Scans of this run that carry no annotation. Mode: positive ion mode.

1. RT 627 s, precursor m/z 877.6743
mz = [877.6726,226.9528,216.9224,875.6814,158.9675,875.6270,135.1078,847.6691,751.5237,605.4845,329.2434,378.2075,643.3915,268.9202,874.7043,643.4731,217.1040,365.1959]
intensity = [100,7,3,2,2,2,2,2,2,2,2,2,2,1,1,1,1,1]

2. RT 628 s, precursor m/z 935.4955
mz = [799.5165,800.5148,801.5198,158.9674,226.9514,799.3459,797.4861,798.4987,867.4989,801.4626,932.7014,309.2697,933.6713,801.3591,643.5072,933.6175,284.0282,282.9919]
intensity = [100,62,23,16,16,12,9,8,8,8,8,8,8,7,7,6,6,6]

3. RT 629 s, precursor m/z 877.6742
mz = [877.6765,226.9531,644.5406,216.9129,643.5309,158.9667,745.5858,644.4891,815.5139,184.0726,873.6660,146.9830,303.2145,875.5106,194.0901,875.7261,602.2880,846.6591]
intensity = [100,11,4,4,4,3,3,2,2,2,2,2,1,1,1,1,1,1]

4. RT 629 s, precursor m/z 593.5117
mz = [593.5062,591.4983,166.1045,188.0622]
intensity = [100,2,2,2]

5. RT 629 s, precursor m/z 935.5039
mz = [799.5106,800.5251,801.5219,226.9446,932.6714,216.9138,867.5020,803.4893,801.4062,323.0856,800.5975,869.5031,933.6589,867.4485,323.1171,158.9631,239.0572,935.5013]
intensity = [100,54,31,15,13,13,11,8,7,7,7,7,7,6,6,6,6,6]

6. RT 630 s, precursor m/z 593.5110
mz = [593.5106,591.4944,208.2032,129.0624,216.9291,312.3144,321.2647]
intensity = [100,11,5,5,4,4,4]

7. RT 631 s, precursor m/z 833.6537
mz = [833.6449,829.5273,158.9549,631.5460,696.5391,830.4373,226.9273,831.5442,830.5215,486.2837,632.5374,213.0111,160.1226]
intensity = [100,12,9,8,7,6,5,4,4,4,4,4,4]

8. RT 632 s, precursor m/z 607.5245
mz = [607.5244,200.9578,605.4927,605.3732,325.1892,369.2567,341.2054,174.9899,128.9588]
intensity = [100,8,4,2,2,1,1,1,1]

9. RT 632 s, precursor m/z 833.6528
mz = [833.6495,158.9685,226.9544,831.4493,830.5031,829.5266,830.5546,831.6711,226.9174,695.5430,286.8993,643.5443,506.2637,487.2117,831.5326,830.4597,219.2144]
intensity = [100,20,11,7,6,6,6,5,5,5,5,4,4,4,4,4,4]

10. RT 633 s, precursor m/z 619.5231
mz = [236.2361,619.5297,540.0051,237.2445,558.0206,254.2427,476.0000,224.2399,617.5245,477.9881,393.9745,224.2204,351.9553,309.9513,455.9946,291.9280,413.9776,616.4711]
intensity = [100,73,51,27,25,24,19,17,16,13,13,13,11,11,11,10,10,8]

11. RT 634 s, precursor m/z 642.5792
mz = [642.5784,576.5003]
intensity = [100,1]

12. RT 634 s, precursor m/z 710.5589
mz = [642.5766,643.5790,643.5320,644.5887,644.5405,707.5578,644.4316,643.3508,643.4297]
intensity = [100,39,25,12,7,3,2,2,2]

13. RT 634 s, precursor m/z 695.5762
mz = [695.5789,631.5170,693.5599,631.4868,631.4070,261.1130,369.3391,628.5251,627.5018,642.5117,226.9099,226.9507,250.1501]
intensity = [100,16,9,9,7,7,7,6,5,5,5,5,5]

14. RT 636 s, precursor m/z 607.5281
mz = [607.5193,605.5203,605.4721,219.1018,208.2100,238.0922,236.2242,237.1109,224.2308,605.5807,340.3549,181.0901,283.2627]
intensity = [100,10,8,6,6,5,5,5,4,4,4,4,4]

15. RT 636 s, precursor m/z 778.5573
mz = [642.5771,643.5864,644.5908,643.4167]
intensity = [100,43,11,3]

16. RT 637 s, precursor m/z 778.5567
mz = [642.5779,643.5787,644.5780,644.5312,642.4519,645.5930]
intensity = [100,51,11,6,5,2]

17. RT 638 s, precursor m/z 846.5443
mz = [226.9538,158.9648,642.5780,777.4776,643.5718,778.4684,843.5274,844.5342,779.5101,227.9562,643.5109,642.4681,233.0822,644.5734,297.1004,159.9698,844.4714,778.3961]
intensity = [100,90,59,18,14,13,10,8,8,7,7,6,6,6,5,5,5,4]

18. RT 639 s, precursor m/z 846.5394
mz = [158.9680,226.9502,642.5807,643.5639,843.5131,777.4691,844.5446,642.5144,843.5573,158.9389,297.0952,778.4837,644.5504,159.9597,777.3632,280.0870,644.5181,779.4546]
intensity = [100,84,36,20,19,15,13,13,13,10,8,8,5,5,5,4,4,4]

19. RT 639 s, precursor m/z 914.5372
mz = [226.9510,158.9665,294.9397,642.5779,643.5775,777.4625,642.5375,843.5340,844.5401,843.5124,779.4551,778.4693,146.9879,842.5402,778.4370,227.9561,644.5913,309.2885]
intensity = [100,40,17,16,11,10,10,5,5,5,3,3,3,2,2,2,2,2]

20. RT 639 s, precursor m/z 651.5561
mz = [651.5540,281.1421,226.9541,236.2342,176.0676,649.5505,649.4108]
intensity = [100,7,4,4,3,3,3]

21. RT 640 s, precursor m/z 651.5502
mz = [651.5526,226.9556,649.5051,162.0490,174.0559,281.1317,134.0220,649.4186,312.0400,573.4914]
intensity = [100,6,4,4,4,4,3,3,3,3]

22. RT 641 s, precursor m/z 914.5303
mz = [226.9520,158.9641,642.5852,294.9376,227.9581,777.4623,844.5397,843.5410,643.5953,643.5323,778.4925,843.4932,845.5579,846.5065,842.5308,779.4904,783.5677,849.6772]
intensity = [100,41,23,15,11,11,9,9,8,7,6,6,5,5,5,4,4,4]

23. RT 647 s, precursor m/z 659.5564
mz = [659.5596,657.5499,657.5058,657.6044,377.2463,591.4598,289.1371,656.5410]
intensity = [100,8,5,4,4,4,3,3]

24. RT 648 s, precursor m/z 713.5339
mz = [645.5464,642.5781,646.5502,643.5315,643.5762,647.5470,343.1884,710.6035,644.5452,642.5092,711.5171,644.6004,349.2045,709.6106,713.5331,140.0665,645.4241,646.4637]
intensity = [100,65,50,31,30,16,13,13,11,11,11,10,8,6,6,6,6,6]

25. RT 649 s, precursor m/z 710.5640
mz = [645.5477,642.5765,646.5540,643.5807,643.5342,644.5934,343.1840,642.4264,644.4774,643.4744,645.4344,203.0256,209.1207,644.5244]
intensity = [100,83,25,25,22,14,7,7,6,6,5,4,4,4]

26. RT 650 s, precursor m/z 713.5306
mz = [645.5447,646.5477,642.5811,647.5425,643.5796,642.5145,645.4198,643.5276,644.5815,644.5361,711.5162,355.2732,377.2572,642.4323,711.6441,647.4124,710.5773,135.0082]
intensity = [100,45,26,16,13,9,7,7,6,5,4,3,3,3,3,3,3,2]

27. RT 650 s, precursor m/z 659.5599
mz = [659.5640,657.5613,657.6174,279.2068,590.5168,175.0058,135.0080,655.5411,656.6201]
intensity = [100,10,4,3,3,3,3,3,3]

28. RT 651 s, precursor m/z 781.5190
mz = [645.5433,646.5430,647.5462,642.5875,643.5418,643.5781,158.9650,647.4998,226.9486,779.6583,779.4741,778.4867,188.0350,184.0724,642.4485,241.9683,146.9978,646.4344]
intensity = [100,61,17,14,13,11,10,8,7,7,6,6,5,5,5,4,4,4]

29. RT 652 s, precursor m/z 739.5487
mz = [671.5599,672.5538,673.5510,671.3987,105.0745,673.4997,737.6344,671.3454,669.5819,691.5120,737.4700,672.7556,375.2223,737.5384]
intensity = [100,52,11,6,4,4,4,4,3,3,3,3,2,2]

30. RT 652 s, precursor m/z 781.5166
mz = [645.5430,646.5532,643.5884,647.5582,642.5764,779.6163,645.4073,642.5134,643.5151,146.9790,644.5947,158.9568,578.5195,184.0787,646.4548,779.5809,577.4878,647.4856]
intensity = [100,56,17,17,16,11,9,9,8,8,7,7,6,5,5,5,4,4]

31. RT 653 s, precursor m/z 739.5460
mz = [671.5587,672.5595,673.5698,671.4067,355.2424,672.4054,327.2297,671.3611,411.3138,737.5961,357.1997,737.5214,674.5662,737.5597,96.0826,516.9818,577.4984,735.6408]
intensity = [100,53,14,6,4,4,3,2,2,2,2,2,2,2,2,2,2,2]

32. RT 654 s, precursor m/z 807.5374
mz = [671.5526,672.5636,673.5549,146.9845,161.0293,672.4873,158.9667,123.1187,226.9471,187.0044,598.5207,672.4143,671.3219,210.9984,674.5795]
intensity = [100,50,13,9,8,7,6,5,4,4,4,3,3,3,3]

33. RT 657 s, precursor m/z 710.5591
mz = [645.5398,642.5858,646.5382,643.5756,644.5913,329.2414,301.2106,375.2275,645.4406,642.4578,707.5940,645.7382]
intensity = [100,86,40,33,21,9,9,9,8,7,7,6]

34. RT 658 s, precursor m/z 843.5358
mz = [843.5439,841.5295,226.9526,841.4256,841.6154,158.9582,97.1018,184.0642,642.6042,298.0184,643.5434,265.1158,222.9810,839.5352]
intensity = [100,33,25,12,11,11,7,7,6,6,6,5,5,5]

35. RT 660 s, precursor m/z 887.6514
mz = [887.6553,226.9480,158.9717,816.5068,817.5156,663.4049,775.5259,176.0720,818.5183,815.5156,311.1425,820.5127,884.6320,273.1809,815.4666]
intensity = [100,15,13,11,7,7,6,6,5,5,4,4,4,4,4]

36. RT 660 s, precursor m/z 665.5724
mz = [665.5682,381.2761,226.9526,327.2227,663.4304,299.1714,328.2122,190.0464,135.0077]
intensity = [100,15,9,9,7,7,5,5,4]

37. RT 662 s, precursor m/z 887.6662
mz = [887.6586,226.9534,775.5135,815.4982,817.5219,816.5242,775.3805,885.6835,776.5262,816.4766,777.4795,775.5638,158.9559,362.8908,664.3898]
intensity = [100,23,15,8,7,7,6,6,6,6,6,6,5,4,4]

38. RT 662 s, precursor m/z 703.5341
mz = [335.1832,336.1868,226.9491,349.1881,335.1020,158.9664,158.9468,362.9224,363.2260,350.1499,701.5110,630.5374,701.6481,294.9332,229.9460,319.1936,350.2154,235.1313]
intensity = [100,28,27,8,8,6,6,6,5,5,5,5,4,4,4,4,4,4]

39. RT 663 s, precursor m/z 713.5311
mz = [645.5439,646.5539,643.5530,642.5917,647.5638,711.4612,711.4041,711.5700,343.1911,644.5920,709.6050,578.5007,313.2780,158.9684,713.5344,711.6180,577.5038,249.0924]
intensity = [100,34,14,11,9,6,5,4,4,4,4,4,3,3,3,3,3,3]

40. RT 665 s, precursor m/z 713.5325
mz = [645.5438,646.5529,647.5695,642.5832,577.5178,645.4525,643.5532,226.9548,644.5851,643.5977,275.1153,643.5165,710.5798,361.2687,578.5393,313.2740,648.5702,711.6104]
intensity = [100,42,31,20,16,13,12,11,10,10,10,10,9,9,9,9,8,8]

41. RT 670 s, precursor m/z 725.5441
mz = [357.2000,725.5391,685.4357,358.2014,656.5862,723.6191,358.1530,659.5564,686.4109,657.6006,685.3781,660.5352,359.2000,685.2451,722.4418,275.1404,387.0369,659.4335]
intensity = [100,43,28,24,19,15,14,13,12,12,9,8,7,7,6,5,5,4]

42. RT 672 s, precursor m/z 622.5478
mz = [622.5422,540.0068,236.2385,226.9555,477.9931,619.4075,216.9295,619.5290,156.0447,256.1886,475.9943,255.2297,477.9271,557.9926,275.2666,200.9565,541.0439]
intensity = [100,85,31,22,20,19,19,15,15,13,12,12,12,12,12,12,12]

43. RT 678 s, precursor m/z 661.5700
mz = [661.5727,659.5974,155.0232,223.9005,594.2162,107.0902]
intensity = [100,7,5,4,4,4]

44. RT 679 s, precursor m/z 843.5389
mz = [843.5355,773.6101,841.5325,774.6108,775.6164,773.5159,226.9477,424.3764,368.9836,369.2166,341.1948,302.2130]
intensity = [100,24,17,12,6,6,6,6,6,6,5,5]

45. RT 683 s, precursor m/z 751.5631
mz = [383.2204,751.5681,384.2087,685.5775,383.1241,285.1388,686.5760,709.3103,385.2255,226.9564,322.2098,258.2133,219.1292,272.0587,134.9830,184.0733]
intensity = [100,44,18,13,8,6,5,5,5,5,5,5,4,4,4,4]

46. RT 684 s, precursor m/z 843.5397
mz = [843.5494,841.6478,773.6506,841.5051,774.6105,775.5988,841.5806,298.9883,351.2339,777.4430,723.5937,774.6656,158.9649,773.5646,309.1093,226.9505]
intensity = [100,19,17,15,12,10,9,8,7,7,7,7,7,6,5,5]

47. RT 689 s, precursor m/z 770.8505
mz = [226.9498,362.9176,158.9707,430.9035,316.1893,633.5577,294.9321,701.5807,301.2126,305.2827,401.1897,292.9599]
intensity = [100,18,18,7,7,6,6,6,6,5,5,5]

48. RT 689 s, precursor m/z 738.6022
mz = [670.6108,671.6130,671.5617,672.6010,671.4960,672.5149,735.5519,371.1782,294.9303,228.9443,226.9323,671.4438,673.5070,243.9458,367.2280]
intensity = [100,52,35,13,10,6,6,5,5,5,5,5,5,5,5]

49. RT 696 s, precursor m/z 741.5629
mz = [673.5731,674.5797,670.6042,671.6133,675.5796,674.4990,675.5303,673.4443,671.5361,158.9692,671.3674,672.5446,741.5641,301.1241,383.2941,673.3769,184.0849,164.0013]
intensity = [100,55,33,21,18,12,9,9,8,8,5,5,5,4,4,4,3,3]

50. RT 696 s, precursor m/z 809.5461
mz = [673.5718,674.5779,671.6054,670.6185,672.5635,670.5732,673.3873,146.9856,675.5515,158.9681,673.4378,675.6192,674.4750,202.9737,184.0711,503.4030,162.0372,158.8684]
intensity = [100,50,22,21,9,8,8,8,8,7,7,7,6,5,5,4,4,4]

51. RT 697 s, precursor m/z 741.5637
mz = [673.5760,674.5811,670.6105,675.5764,673.4818,671.6207,671.5714,672.5823,158.9647,672.6243,226.9567,251.1363,674.4138,673.4014,673.2543,673.2953,739.6461]
intensity = [100,41,14,14,13,13,6,5,4,3,3,3,2,2,2,2,2]

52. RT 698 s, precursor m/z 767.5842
mz = [699.5880,700.5938,226.9490,701.6090,699.4086,698.5345,362.9199,362.2951,164.0099,486.3754,633.5342,700.3563,700.4434,294.9557,727.4893]
intensity = [100,70,16,11,8,7,5,4,4,4,4,4,4,4,4]

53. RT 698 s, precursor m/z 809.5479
mz = [673.5760,674.5880,671.5971,673.4958,158.9659,146.9832,670.5291,671.5615,670.5979,675.5588,628.5463,226.9532,672.6428,674.4479,159.1084,124.1175]
intensity = [100,54,19,11,11,10,9,9,9,8,8,6,6,6,6,5]

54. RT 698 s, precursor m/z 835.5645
mz = [699.5875,700.5884,226.9533,701.5988,158.9669,362.9297,699.4648,700.4959,294.9432,354.2456,700.4568]
intensity = [100,37,27,11,9,7,6,5,4,4,4]

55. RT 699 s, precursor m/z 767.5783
mz = [699.5913,700.5942,701.6002,700.5156,701.5599,700.4659,226.9541,701.5276,383.2473,702.5755,699.3724,699.7286,383.2826,293.2298,327.2311,362.7973]
intensity = [100,56,11,9,6,6,5,4,4,4,3,3,3,2,2,2]

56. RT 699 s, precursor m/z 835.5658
mz = [699.5908,700.5984,226.9487,430.9033,701.6135,699.4827,701.5647,700.5174,158.9661,697.5099,699.4146,383.2471,699.3726,187.0924]
intensity = [100,30,12,10,10,9,9,8,5,4,4,3,3,3]

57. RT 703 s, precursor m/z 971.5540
mz = [226.9518,158.9651,294.9420,226.9017,227.9532,159.9678,699.5909,228.9607,901.7598,107.9727,903.7329,362.9209,700.5794,575.4710,969.9288,900.7180,337.0270]
intensity = [100,26,11,7,7,7,6,4,4,4,4,3,3,3,3,3,3]

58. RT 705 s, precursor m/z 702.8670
mz = [226.9517,158.9634,294.9348,362.9301,699.5922,226.9078,700.6096,336.1648,333.2141,227.9547,431.0129]
intensity = [100,22,14,12,11,8,7,6,5,5,5]

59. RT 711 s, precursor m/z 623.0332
mz = [623.0306,540.0042,477.9786,541.0025,621.3549,455.9625,558.0141,415.9384,393.9728,290.0078,476.0067,142.0071,158.9668,204.9534,185.9830,351.0034,476.9714,311.9419]
intensity = [100,95,35,24,23,20,18,18,17,14,14,12,12,11,11,11,11,11]

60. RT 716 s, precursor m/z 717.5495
mz = [349.1940,717.5555,350.1880,647.5569,226.9548,161.1358,208.2140,276.9542,534.2816,647.3824,715.5970]
intensity = [100,34,14,13,7,6,4,3,3,3,3]

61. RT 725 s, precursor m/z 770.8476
mz = [226.9518,158.9659,362.9286,430.8908,294.9404,699.5917,227.9578,700.6021,700.5453,362.8768,164.0047,373.2269,461.2042,273.0847,228.1254,630.4435,184.0795,403.2171]
intensity = [100,20,18,8,8,8,5,4,4,3,3,3,3,2,2,2,2,2]

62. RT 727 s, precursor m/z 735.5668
mz = [226.9487,367.2227,735.5590,158.9659,368.2333,349.2038,367.1628,294.9381,184.0744,350.2009,349.1502,362.9260,226.8900,200.9551,365.2275,430.9145,162.0493,161.1418]
intensity = [100,83,26,25,16,13,12,10,9,8,7,6,6,6,6,5,5,5]

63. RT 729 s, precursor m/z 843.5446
mz = [843.5383,841.5186,226.9570,200.9582,841.3984,216.9200,362.9095,840.5173,200.9197,841.1847,243.9205,336.9343,839.5319,767.6030,158.9623,142.9450,783.5278,425.9719]
intensity = [100,74,27,12,10,8,8,7,6,6,6,6,6,6,6,6,5,5]

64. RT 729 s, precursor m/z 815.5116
mz = [815.5101,200.9541,184.0736,813.4931,226.9451,739.5757,287.9652,164.0127,336.9284,433.2873,671.4721,757.4880,447.2948,270.9634,671.5170,336.8855,120.9639,812.6464]
intensity = [100,31,27,13,10,10,10,9,8,7,7,6,6,6,6,5,5,5]

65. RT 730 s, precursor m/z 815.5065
mz = [815.5098,184.0752,813.4902,200.9517,226.9469,270.9781,142.9363,164.0114,671.4955,336.9356,739.5997,633.4818,672.5208,813.4050,721.5807,635.5272,740.5634,447.2915]
intensity = [100,13,13,7,6,4,4,3,3,3,2,2,2,2,2,2,2,2]

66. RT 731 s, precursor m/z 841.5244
mz = [841.5217,226.9506,362.9223,839.5051,158.9675,184.0732,294.9368,430.8967,839.4354,227.9531,498.8932,228.9604,839.3660,142.9448,839.6299,767.5660,721.5584,783.5626]
intensity = [100,50,12,11,11,6,6,5,4,3,3,2,2,2,2,2,2,2]

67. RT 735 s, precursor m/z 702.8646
mz = [226.9517,158.9664,362.9259,430.9113,294.9250]
intensity = [100,17,10,5,2]

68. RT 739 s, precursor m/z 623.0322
mz = [623.0355,540.0042,477.9867,558.0171,393.9697,475.9984,455.9872,413.9765,541.0005,289.9459,415.9755,331.9388,290.9292,351.9602,539.8776,311.9489,414.9558,226.9527]
intensity = [100,99,47,35,28,28,25,18,14,14,13,13,12,12,10,10,9,9]

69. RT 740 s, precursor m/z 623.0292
mz = [540.0067,623.0317,477.9894,558.0174,475.9877,393.9682,413.9748,455.9937,541.0025,351.9542,415.9660,331.9491,478.9973,287.9411,282.8897,333.9455,289.9478,274.9395]
intensity = [100,85,43,33,23,19,16,16,15,14,12,11,9,7,7,6,6,5]

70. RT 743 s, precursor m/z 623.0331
mz = [540.0081,623.0300,477.9886,558.0167,393.9677,455.9863,413.9785,475.9896,331.9519,541.0110,415.9694,351.9594,289.9411,457.9817,333.9502,269.9416,559.0282,478.9883]
intensity = [100,88,38,31,25,18,16,15,12,12,10,9,7,6,6,5,5,5]

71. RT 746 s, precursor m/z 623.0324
mz = [540.0060,623.0325,477.9886,558.0143,393.9678,475.9959,455.9799,541.0072,331.9544,415.9740,413.9736,351.9592,289.9450,457.9819,395.9699,559.0236,353.9502,311.9497]
intensity = [100,85,41,29,24,22,14,13,12,12,12,9,9,7,6,5,5,5]

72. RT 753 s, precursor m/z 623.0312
mz = [623.0329,540.0052,477.9894,558.0172,393.9689,455.9874,475.9932,415.9721,413.9763,331.9514,541.0085,351.9585,289.9418,291.9427,353.9572,457.9861,287.9455,290.9286]
intensity = [100,97,46,35,29,23,22,17,17,15,14,10,7,7,6,6,6,6]

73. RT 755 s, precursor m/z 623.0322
mz = [623.0334,540.0046,477.9887,558.0160,475.9951,455.9864,393.9686,415.9716,413.9736,541.0092,331.9545,351.9556,289.9375,457.9831,373.9616,478.9820,353.9544,287.9470]
intensity = [100,86,31,30,21,17,17,14,14,12,10,7,7,6,5,5,5,5]

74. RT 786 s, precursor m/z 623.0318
mz = [540.0062,623.0328,477.9877,558.0175,393.9718,475.9937,455.9883,413.9755,415.9710,331.9542,351.9608,541.0046,289.9403,353.9535,349.9653,457.9793,478.9857,395.9666]
intensity = [100,96,39,35,25,23,17,14,13,13,10,10,8,6,6,5,5,5]

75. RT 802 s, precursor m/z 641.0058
mz = [602.0250,603.0001,123.0193,601.9440]
intensity = [100,20,13,13]

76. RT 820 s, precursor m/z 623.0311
mz = [540.0059,623.0319,477.9903,558.0173,393.9713,475.9940,455.9855,413.9726,415.9713,541.0123,331.9531,351.9594,457.9844,289.9442,269.9377,290.9288,287.9438,478.9807]
intensity = [100,91,37,30,22,21,19,14,13,11,11,10,7,7,6,6,5,5]

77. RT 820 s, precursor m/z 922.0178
mz = [922.0218,384.9086,643.9917,553.9482]
intensity = [100,6,6,5]

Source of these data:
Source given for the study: animalia
Instrument: maXis
Preparation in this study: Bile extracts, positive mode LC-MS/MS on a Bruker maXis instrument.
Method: positive mode LC-MS/MS, maXis
Material: bile
Study: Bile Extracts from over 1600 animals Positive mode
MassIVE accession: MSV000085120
